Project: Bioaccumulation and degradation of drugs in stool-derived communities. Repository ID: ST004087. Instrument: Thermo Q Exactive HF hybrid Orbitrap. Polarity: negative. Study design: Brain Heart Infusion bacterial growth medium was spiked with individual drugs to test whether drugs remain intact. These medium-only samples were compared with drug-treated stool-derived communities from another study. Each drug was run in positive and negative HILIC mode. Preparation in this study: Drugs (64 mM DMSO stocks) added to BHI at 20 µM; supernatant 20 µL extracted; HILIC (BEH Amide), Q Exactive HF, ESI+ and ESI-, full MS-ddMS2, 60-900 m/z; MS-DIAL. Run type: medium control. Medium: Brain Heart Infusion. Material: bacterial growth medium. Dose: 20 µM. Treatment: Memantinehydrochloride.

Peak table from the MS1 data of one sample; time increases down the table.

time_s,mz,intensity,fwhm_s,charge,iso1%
39,185.865,1.6e5,6,-,-
39,145.065,1.3e5,2,-,-
39,322.105,1.3e5,3,-,-
40,131.034,1.3e6,3,-,-
40,145.050,9.4e5,3,-,-
40,195.935,5.7e5,5,-,-
40,411.131,3.8e5,6,1,26
40,122.893,3.3e5,6,-,-
40,404.105,1.9e5,7,-,-
40,143.864,1.7e5,7,-,-
40,149.912,1.4e5,4,-,-
40,290.869,8.1e5,4,-,-
40,257.819,1.9e5,7,-,-
40,364.173,1.9e5,4,-,-
40,129.975,1.7e5,6,-,-
41,239.904,1.1e6,5,-,-
41,114.055,8.8e5,9,-,-
41,224.909,6.1e5,5,-,-
41,170.884,3.0e5,5,-,-
41,103.919,3.0e5,4,-,-
41,195.953,2.9e5,5,-,-
41,245.895,2.8e5,5,-,-
41,240.902,2.7e5,5,-,-
41,292.896,2.5e5,5,-,-
41,141.055,2.5e5,3,-,-
41,184.007,2.1e5,9,-,-
41,60.474,1.6e5,5,-,-
41,265.847,1.5e5,5,-,-
41,368.147,1.5e5,8,-,-
41,168.886,9.5e5,6,-,-
41,207.918,6.0e5,5,-,-
41,212.884,6.0e5,5,-,-
41,102.985,5.4e5,4,-,-
41,186.897,4.4e5,5,-,-
41,306.131,4.0e5,6,-,-
41,366.152,3.6e5,6,-,-
41,121.076,2.7e5,3,-,-
41,213.916,2.5e5,5,-,-
41,162.939,2.4e5,5,-,-
41,163.928,1.9e5,6,-,-
